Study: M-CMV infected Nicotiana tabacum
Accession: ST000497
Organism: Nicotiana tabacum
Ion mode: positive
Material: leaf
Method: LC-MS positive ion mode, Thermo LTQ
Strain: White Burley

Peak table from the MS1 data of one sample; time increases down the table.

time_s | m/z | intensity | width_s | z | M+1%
158 | 356.3 | 1.3e4 | 3 | - | -
159 | 329.3 | 7.3e4 | 2 | 1 | 16
159 | 190.1 | 5.0e4 | 2 | - | -
159 | 439.3 | 3.5e4 | 2 | 1 | 47
159 | 426.1 | 2.7e4 | 2 | - | -
159 | 427.1 | 2.5e4 | 3 | - | -
159 | 242.2 | 2.2e4 | 2 | - | -
159 | 435.2 | 2.2e4 | 3 | - | -
159 | 559.4 | 2.1e4 | 2 | - | -
159 | 468.0 | 1.7e4 | 3 | - | -
159 | 433.2 | 1.6e4 | 4 | - | -
159 | 447.7 | 1.5e4 | 3 | - | -
159 | 270.2 | 1.5e4 | 2 | - | -
159 | 438.4 | 1.4e4 | 4 | - | -
159 | 577.4 | 1.4e4 | 3 | - | -
159 | 376.2 | 7.5e4 | 2 | 1 | 14
159 | 351.7 | 6.5e4 | 1 | - | -
159 | 373.7 | 3.8e4 | 2 | - | -
159 | 443.1 | 1.7e4 | 3 | - | -
159 | 441.2 | 1.5e4 | 2 | - | -
159 | 522.2 | 1.5e4 | 3 | 1 | 42
159 | 474.3 | 1.4e4 | 4 | - | -
159 | 482.3 | 1.3e4 | 2 | - | -
160 | 596.7 | 4.2e4 | 3 | - | -
160 | 573.6 | 3.9e4 | 3 | - | -
160 | 434.2 | 3.7e4 | 2 | - | -
160 | 381.2 | 2.5e4 | 3 | - | -
160 | 423.3 | 2.3e4 | 4 | - | -
160 | 407.2 | 2.1e4 | 5 | - | -
160 | 413.4 | 1.7e4 | 4 | - | -
160 | 568.3 | 1.4e4 | 2 | - | -
160 | 216.2 | 6.4e4 | 2 | - | -
160 | 607.1 | 6.1e4 | 2 | - | -
160 | 622.4 | 5.9e4 | 3 | - | -
160 | 574.7 | 5.1e4 | 2 | - | -
160 | 591.2 | 4.7e4 | 2 | 1 | 49
160 | 609.2 | 4.5e4 | 2 | 1 | 44
160 | 628.3 | 3.6e4 | 2 | 1 | 50
160 | 597.2 | 2.5e4 | 3 | - | -
160 | 372.0 | 2.4e4 | 2 | - | -
160 | 319.1 | 2.3e4 | 2 | - | -
160 | 453.2 | 2.0e4 | 2 | - | -
160 | 605.0 | 2.0e4 | 2 | - | -
160 | 611.2 | 2.0e4 | 2 | 1 | 58
160 | 456.5 | 1.9e4 | 3 | - | -
160 | 596.1 | 1.9e4 | 4 | - | -
160 | 320.1 | 1.8e4 | 4 | - | -
160 | 346.7 | 1.8e4 | 2 | - | -
160 | 613.2 | 1.6e4 | 2 | - | -
160 | 364.1 | 1.4e4 | 4 | - | -
160 | 775.9 | 1.3e4 | 3 | 1 | 31
160 | 389.3 | 3.3e4 | 1 | - | -
160 | 275.3 | 1.8e4 | 5 | - | -
160 | 382.2 | 1.6e4 | 2 | - | -
160 | 707.7 | 1.6e4 | 3 | 1 | 56
160 | 110.1 | 1.5e4 | 3 | - | -
161 | 206.2 | 6.3e4 | 3 | - | -
161 | 453.9 | 1.9e4 | 2 | - | -
161 | 501.6 | 1.6e4 | 2 | 1 | 35
161 | 422.2 | 1.5e4 | 4 | - | -
161 | 458.2 | 1.5e4 | 2 | - | -
161 | 317.2 | 1.3e4 | 2 | - | -
161 | 150.1 | 6.2e4 | 8 | - | -
161 | 302.1 | 2.6e4 | 3 | - | -
161 | 316.1 | 2.5e4 | 3 | - | -
161 | 725.4 | 1.9e4 | 7 | - | -
161 | 501.1 | 1.6e4 | 3 | 1 | 34
161 | 268.2 | 1.6e4 | 2 | - | -
161 | 332.7 | 1.5e4 | 2 | - | -
161 | 269.2 | 1.4e4 | 11 | - | -
162 | 288.2 | 3.1e4 | 11 | - | -
162 | 363.3 | 2.9e4 | 5 | - | -
162 | 305.2 | 2.5e4 | 28 | - | -
162 | 131.1 | 1.7e4 | 6 | - | -
162 | 174.1 | 4.6e4 | 2 | - | -
162 | 210.1 | 3.4e4 | 5 | - | -
162 | 191.1 | 2.9e4 | 4 | - | -
162 | 129.1 | 1.6e4 | 5 | - | -
162 | 158.1 | 1.3e4 | 6 | - | -
162 | 702.2 | 2.3e4 | 3 | - | -
162 | 442.1 | 1.4e4 | 2 | - | -
163 | 499.1 | 4.0e4 | 2 | - | -
163 | 334.2 | 3.6e4 | 2 | - | -
163 | 484.1 | 2.4e4 | 10 | - | -
163 | 448.1 | 1.8e4 | 2 | - | -
163 | 333.1 | 4.0e4 | 2 | - | -
163 | 220.0 | 1.7e4 | 6 | - | -
163 | 336.4 | 1.7e4 | 4 | 1 | 36
163 | 178.1 | 1.6e4 | 6 | - | -
163 | 725.9 | 1.5e4 | 6 | - | -
163 | 386.3 | 1.5e4 | 4 | - | -
164 | 357.4 | 5.4e4 | 3 | - | -
164 | 245.2 | 3.7e4 | 5 | - | -
164 | 713.7 | 2.3e4 | 1 | 1 | 32
164 | 165.1 | 1.9e4 | 6 | - | -
164 | 460.1 | 1.4e4 | 2 | - | -
164 | 465.4 | 1.3e4 | 2 | - | -
164 | 318.3 | 1.3e4 | 3 | - | -
164 | 290.9 | 2.6e4 | 5 | 1 | 28
165 | 190.1 | 3.3e4 | 5 | - | -
165 | 236.1 | 2.5e4 | 3 | - | -
165 | 716.2 | 1.6e4 | 2 | 1 | 48
165 | 144.1 | 1.5e4 | 7 | - | -
165 | 403.2 | 1.5e4 | 2 | - | -
165 | 195.2 | 4.6e4 | 6 | - | -
165 | 209.2 | 3.2e4 | 2 | - | -
165 | 440.1 | 2.4e4 | 1 | - | -
165 | 232.1 | 1.5e4 | 5 | - | -
165 | 326.3 | 2.5e4 | 5 | - | -
165 | 468.2 | 1.8e4 | 2 | 1 | 29
165 | 119.0 | 1.8e4 | 6 | - | -
165 | 325.1 | 1.5e4 | 5 | - | -
166 | 326.0 | 3.2e4 | 3 | - | -
166 | 132.0 | 2.0e4 | 7 | - | -
166 | 298.1 | 1.6e4 | 2 | - | -
166 | 156.0 | 1.4e4 | 4 | - | -
166 | 311.3 | 1.3e4 | 6 | - | -
166 | 331.2 | 5.9e4 | 2 | 1 | 31
166 | 510.1 | 3.7e4 | 2 | 1 | 17
166 | 406.4 | 3.6e4 | 4 | - | -
166 | 500.2 | 1.6e4 | 5 | - | -
166 | 498.2 | 1.6e4 | 3 | - | -
166 | 384.1 | 1.5e4 | 3 | - | -
167 | 508.1 | 5.8e4 | 2 | 1 | 28
167 | 583.1 | 5.2e4 | 3 | - | -
167 | 275.0 | 4.7e4 | 3 | - | -
167 | 477.2 | 3.1e4 | 3 | - | -
167 | 377.3 | 2.4e4 | 2 | - | -
167 | 378.2 | 1.6e4 | 5 | - | -
167 | 368.1 | 1.6e4 | 3 | - | -
167 | 654.4 | 1.2e4 | 4 | - | -
167 | 849.9 | 4.7e4 | 2 | 1 | 77
167 | 480.0 | 4.4e4 | 2 | - | -
167 | 233.3 | 4.3e4 | 3 | - | -
167 | 272.2 | 3.0e4 | 2 | - | -
167 | 387.1 | 2.8e4 | 2 | - | -
167 | 415.4 | 2.2e4 | 2 | 1 | 25
167 | 420.5 | 2.2e4 | 3 | - | -
167 | 154.1 | 1.9e4 | 5 | - | -
167 | 285.2 | 1.8e4 | 2 | - | -
167 | 284.1 | 1.7e4 | 4 | - | -
167 | 359.1 | 1.6e4 | 3 | - | -
167 | 382.1 | 1.5e4 | 2 | - | -
167 | 315.1 | 1.4e4 | 3 | - | -
167 | 594.0 | 1.4e4 | 1 | - | -
167 | 307.3 | 1.3e4 | 6 | - | -
167 | 419.3 | 2.4e4 | 2 | - | -
167 | 421.0 | 2.4e4 | 2 | - | -
167 | 500.9 | 2.1e4 | 3 | 1 | 53
167 | 585.1 | 2.0e4 | 3 | - | -
167 | 404.2 | 1.9e4 | 2 | - | -
167 | 590.1 | 1.6e4 | 2 | 1 | 38
168 | 350.9 | 5.7e4 | 3 | 1 | 39
168 | 339.4 | 3.4e4 | 2 | - | -
168 | 464.0 | 3.0e4 | 2 | - | -
168 | 283.2 | 2.9e4 | 2 | - | -
168 | 259.9 | 2.7e4 | 3 | - | -
168 | 423.2 | 2.0e4 | 3 | - | -
168 | 486.1 | 1.9e4 | 3 | - | -
168 | 653.1 | 1.9e4 | 3 | - | -
168 | 422.2 | 1.8e4 | 3 | - | -
168 | 340.4 | 1.7e4 | 4 | - | -
168 | 334.0 | 1.6e4 | 3 | - | -
168 | 381.1 | 1.3e4 | 2 | - | -
168 | 194.2 | 4.3e4 | 4 | - | -
168 | 282.1 | 3.8e4 | 2 | - | -
168 | 152.1 | 3.1e4 | 22 | - | -
168 | 286.3 | 2.7e4 | 3 | - | -
168 | 437.2 | 1.6e4 | 5 | - | -
168 | 440.3 | 1.5e4 | 3 | - | -
168 | 463.6 | 1.4e4 | 7 | - | -
169 | 445.5 | 3.1e4 | 3 | 1 | 45
169 | 358.3 | 2.3e4 | 2 | - | -
169 | 303.4 | 2.3e4 | 9 | - | -
169 | 374.3 | 2.2e4 | 1 | - | -
169 | 640.7 | 1.6e4 | 5 | - | -
169 | 434.4 | 1.3e4 | 4 | - | -
169 | 174.1 | 3.4e4 | 4 | - | -
169 | 353.1 | 2.0e4 | 3 | - | -
169 | 157.1 | 1.9e4 | 15 | - | -
169 | 431.4 | 4.1e4 | 2 | 1 | 29
169 | 411.4 | 3.7e4 | 2 | 1 | 23
169 | 427.6 | 2.4e4 | 6 | 1 | 38
169 | 369.4 | 2.3e4 | 3 | - | -
169 | 175.1 | 1.5e4 | 4 | - | -
169 | 451.6 | 1.4e4 | 3 | - | -
169 | 310.2 | 1.3e4 | 3 | - | -
170 | 184.1 | 4.4e4 | 8 | - | -
170 | 167.0 | 3.3e4 | 11 | - | -
170 | 375.3 | 2.9e4 | 2 | - | -
170 | 271.3 | 2.3e4 | 3 | - | -
170 | 309.2 | 2.2e4 | 3 | - | -
170 | 128.1 | 1.4e4 | 6 | - | -
170 | 317.2 | 3.2e4 | 2 | - | -
170 | 301.3 | 3.0e4 | 11 | - | -
170 | 497.5 | 1.8e4 | 1 | - | -
171 | 236.1 | 3.0e4 | 4 | - | -
171 | 321.1 | 2.1e4 | 8 | - | -
171 | 398.2 | 2.0e4 | 3 | - | -
171 | 232.0 | 1.9e4 | 10 | - | -
171 | 496.5 | 1.7e4 | 3 | - | -
171 | 318.2 | 1.4e4 | 3 | - | -
171 | 332.2 | 1.2e4 | 7 | - | -
171 | 245.3 | 6.1e4 | 2 | - | -
171 | 295.2 | 3.1e4 | 7 | - | -
171 | 254.2 | 2.0e4 | 3 | - | -
171 | 302.3 | 1.9e4 | 12 | - | -
171 | 469.3 | 1.8e4 | 2 | - | -
171 | 235.1 | 1.6e4 | 11 | - | -
172 | 340.3 | 5.4e4 | 2 | - | -
172 | 420.3 | 4.0e4 | 2 | - | -
172 | 339.3 | 3.5e4 | 2 | - | -
172 | 341.3 | 2.3e4 | 1 | - | -
172 | 193.3 | 2.0e4 | 6 | - | -
172 | 742.5 | 1.4e4 | 2 | 1 | 37
172 | 578.6 | 1.3e4 | 4 | - | -
172 | 425.3 | 1.2e4 | 2 | - | -
172 | 105.1 | 4.3e4 | 12 | - | -
173 | 390.7 | 2.6e4 | 2 | - | -
173 | 160.2 | 2.3e4 | 13 | - | -
173 | 297.1 | 2.0e4 | 3 | - | -
173 | 356.2 | 1.3e4 | 3 | 1 | 31
173 | 293.1 | 7.2e4 | 2 | 1 | 18
173 | 286.3 | 2.2e4 | 5 | - | -
173 | 294.1 | 1.6e4 | 5 | - | -
173 | 346.2 | 1.3e4 | 3 | - | -
173 | 309.6 | 1.3e4 | 3 | - | -
173 | 361.3 | 1.3e4 | 3 | - | -
173 | 600.4 | 2.4e4 | 2 | - | -
173 | 243.2 | 1.6e4 | 4 | - | -
174 | 178.1 | 6.7e4 | 2 | - | -
174 | 209.2 | 4.7e4 | 3 | - | -
174 | 218.1 | 3.8e4 | 7 | - | -
174 | 238.1 | 2.2e4 | 2 | - | -
174 | 368.2 | 1.4e4 | 3 | - | -
174 | 705.4 | 4.3e4 | 2 | 1 | 28
174 | 317.2 | 3.8e4 | 2 | - | -
174 | 219.2 | 3.0e4 | 3 | - | -
174 | 256.2 | 2.5e4 | 11 | - | -
174 | 326.1 | 2.5e4 | 2 | - | -
174 | 227.1 | 2.2e4 | 4 | - | -
174 | 221.4 | 2.1e4 | 2 | - | -
174 | 284.3 | 1.5e4 | 4 | - | -
175 | 166.1 | 4.6e4 | 7 | - | -
175 | 149.1 | 1.9e4 | 48 | - | -
175 | 230.1 | 1.8e4 | 3 | - | -
175 | 522.6 | 1.4e4 | 4 | - | -
175 | 440.2 | 2.8e4 | 2 | 1 | 34
176 | 239.2 | 1.6e4 | 3 | - | -
176 | 240.1 | 2.2e4 | 3 | - | -
176 | 423.2 | 3.0e4 | 4 | 1 | 37
176 | 445.3 | 2.5e4 | 4 | 1 | 43
176 | 194.0 | 2.1e4 | 5 | - | -
177 | 263.0 | 2.9e4 | 2 | - | -
177 | 404.2 | 2.6e4 | 3 | 1 | 43
177 | 272.2 | 2.2e4 | 3 | - | -
177 | 400.5 | 2.1e4 | 3 | - | -
177 | 506.1 | 2.1e4 | 2 | 1 | 53
177 | 354.3 | 1.3e4 | 4 | - | -
177 | 229.1 | 1.2e4 | 11 | - | -
178 | 183.1 | 2.7e4 | 11 | - | -
178 | 270.2 | 2.6e4 | 3 | - | -
178 | 191.1 | 1.4e4 | 11 | - | -
178 | 347.4 | 1.3e4 | 3 | - | -
178 | 399.4 | 3.5e4 | 2 | - | -
178 | 364.3 | 1.6e4 | 5 | - | -
178 | 80.2 | 1.5e4 | 9 | - | -
179 | 375.2 | 2.4e4 | 4 | - | -
179 | 179.1 | 1.7e4 | 14 | - | -
179 | 462.4 | 1.5e4 | 4 | - | -
179 | 446.0 | 1.4e4 | 2 | - | -
179 | 317.2 | 1.4e4 | 4 | - | -
179 | 521.2 | 2.1e4 | 2 | - | -
179 | 578.7 | 1.6e4 | 2 | - | -
179 | 359.2 | 1.5e4 | 6 | - | -
179 | 515.3 | 1.4e4 | 2 | - | -
179 | 866.8 | 1.2e4 | 3 | 1 | 40
179 | 521.9 | 6.6e4 | 2 | 1 | 30
179 | 316.8 | 6.2e4 | 3 | - | -
179 | 277.3 | 3.7e4 | 2 | - | -
179 | 573.4 | 2.6e4 | 2 | 1 | 56
179 | 510.8 | 2.4e4 | 2 | 1 | 33
179 | 536.1 | 2.1e4 | 7 | - | -
179 | 586.0 | 1.8e4 | 3 | 1 | 41
179 | 785.6 | 1.7e4 | 3 | - | -
179 | 787.8 | 1.6e4 | 2 | - | -
179 | 784.5 | 1.4e4 | 4 | - | -
179 | 306.1 | 1.4e4 | 7 | - | -
179 | 329.1 | 1.3e4 | 7 | - | -
179 | 433.2 | 1.3e4 | 3 | - | -
179 | 758.4 | 1.3e4 | 3 | - | -
180 | 231.3 | 5.9e4 | 2 | - | -
180 | 275.9 | 5.1e4 | 2 | - | -
180 | 629.0 | 3.6e4 | 2 | - | -
180 | 275.0 | 3.0e4 | 2 | - | -
180 | 785.2 | 2.1e4 | 3 | - | -
180 | 329.9 | 2.0e4 | 3 | - | -
180 | 732.3 | 2.0e4 | 2 | - | -
180 | 475.3 | 1.9e4 | 3 | 1 | 44
180 | 788.6 | 1.8e4 | 3 | 1 | 72
180 | 508.5 | 1.7e4 | 2 | - | -
180 | 327.8 | 1.7e4 | 2 | - | -
180 | 578.3 | 1.7e4 | 4 | - | -
180 | 315.3 | 1.7e4 | 2 | - | -
180 | 596.7 | 1.5e4 | 3 | - | -
180 | 253.2 | 1.5e4 | 4 | - | -
180 | 414.3 | 1.4e4 | 4 | - | -
180 | 408.1 | 1.4e4 | 2 | - | -
180 | 361.8 | 1.3e4 | 3 | - | -
180 | 626.9 | 3.4e4 | 3 | - | -
180 | 313.5 | 2.7e4 | 11 | - | -
180 | 346.3 | 2.7e4 | 2 | - | -
180 | 211.2 | 2.5e4 | 6 | - | -
180 | 630.1 | 2.5e4 | 3 | 1 | 29
180 | 600.4 | 1.9e4 | 4 | 1 | 55
180 | 572.1 | 1.8e4 | 3 | - | -
180 | 434.1 | 1.7e4 | 5 | - | -
180 | 351.4 | 1.7e4 | 2 | - | -
180 | 374.1 | 1.6e4 | 5 | - | -
180 | 373.3 | 1.3e4 | 5 | - | -
180 | 419.4 | 1.3e4 | 2 | - | -
181 | 374.4 | 2.1e4 | 3 | - | -
181 | 632.0 | 2.1e4 | 3 | 1 | 52
181 | 425.6 | 1.4e4 | 4 | - | -
181 | 387.0 | 6.3e4 | 2 | - | -
181 | 409.3 | 4.6e4 | 2 | 1 | 32
181 | 188.1 | 4.0e4 | 3 | - | -
181 | 216.1 | 3.4e4 | 3 | - | -
181 | 580.5 | 1.9e4 | 3 | 1 | 58
181 | 193.1 | 1.9e4 | 4 | - | -
181 | 464.2 | 1.5e4 | 4 | - | -
181 | 441.0 | 1.3e4 | 4 | - | -
182 | 392.0 | 4.8e4 | 3 | 1 | 38
182 | 415.1 | 4.8e4 | 2 | - | -
182 | 215.0 | 4.6e4 | 3 | - | -
182 | 416.1 | 3.2e4 | 2 | 1 | 28
182 | 313.1 | 2.9e4 | 3 | - | -
182 | 303.5 | 2.7e4 | 10 | - | -
182 | 314.0 | 2.6e4 | 4 | - | -
182 | 389.3 | 2.3e4 | 4 | - | -
182 | 316.0 | 1.8e4 | 2 | - | -
182 | 569.2 | 1.3e4 | 2 | 1 | 37
182 | 476.9 | 1.3e4 | 2 | - | -
182 | 414.0 | 7.2e4 | 1 | - | -
182 | 142.1 | 5.0e4 | 2 | - | -
182 | 212.2 | 4.3e4 | 3 | - | -
182 | 413.2 | 3.6e4 | 2 | - | -
182 | 519.2 | 3.4e4 | 2 | 1 | 31
182 | 281.2 | 1.6e4 | 13 | - | -
182 | 559.5 | 1.6e4 | 2 | 1 | 40
182 | 447.3 | 1.4e4 | 3 | - | -
182 | 490.5 | 1.3e4 | 3 | - | -
183 | 454.3 | 2.7e4 | 2 | 1 | 41
183 | 295.1 | 2.1e4 | 11 | - | -
183 | 330.3 | 2.0e4 | 3 | - | -
183 | 606.9 | 1.6e4 | 2 | - | -
183 | 411.4 | 5.7e4 | 2 | 1 | 38
183 | 190.1 | 3.9e4 | 3 | - | -
183 | 260.2 | 3.4e4 | 2 | - | -
183 | 343.3 | 1.5e4 | 3 | - | -
184 | 405.4 | 3.1e4 | 3 | - | -
184 | 92.1 | 2.9e4 | 49 | - | -
184 | 289.3 | 1.6e4 | 2 | - | -
184 | 113.1 | 1.3e4 | 14 | - | -
184 | 443.5 | 3.8e4 | 2 | 1 | 40
184 | 144.1 | 1.8e4 | 15 | - | -
184 | 138.0 | 6.1e4 | 2 | - | -
184 | 252.3 | 3.7e4 | 2 | - | -
184 | 85.1 | 2.8e4 | 35 | - | -
184 | 258.2 | 1.4e4 | 11 | - | -
185 | 162.0 | 5.9e4 | 2 | - | -
185 | 375.3 | 3.0e4 | 2 | - | -
185 | 145.1 | 2.6e4 | 22 | - | -
185 | 496.4 | 3.5e4 | 2 | 1 | 49
185 | 134.0 | 1.7e4 | 26 | - | -
186 | 295.9 | 4.6e4 | 11 | - | -
186 | 400.4 | 3.5e4 | 4 | - | -
186 | 262.1 | 1.3e4 | 4 | - | -
187 | 182.1 | 7.2e4 | 2 | - | -
187 | 736.2 | 3.3e4 | 3 | 1 | 12
187 | 317.3 | 2.3e4 | 2 | - | -
187 | 668.7 | 2.2e4 | 3 | 1 | 38
187 | 339.3 | 1.9e4 | 2 | - | -
187 | 318.3 | 1.8e4 | 2 | - | -
187 | 284.2 | 1.4e4 | 3 | - | -
187 | 437.3 | 1.3e4 | 4 | - | -
187 | 266.1 | 5.5e4 | 2 | - | -
187 | 223.2 | 2.2e4 | 4 | - | -
187 | 290.2 | 1.9e4 | 5 | - | -
187 | 334.3 | 1.3e4 | 3 | - | -
188 | 423.3 | 5.2e4 | 2 | 1 | 29
188 | 94.1 | 3.6e4 | 49 | - | -
188 | 346.2 | 4.0e4 | 2 | - | -
188 | 418.1 | 3.4e4 | 2 | 1 | 30
188 | 347.3 | 2.8e4 | 3 | - | -
188 | 442.4 | 1.7e4 | 2 | - | -
189 | 536.4 | 2.8e4 | 3 | - | -
189 | 257.2 | 2.2e4 | 3 | - | -
190 | 476.4 | 6.6e4 | 2 | 1 | 32
190 | 559.4 | 3.7e4 | 2 | 1 | 33
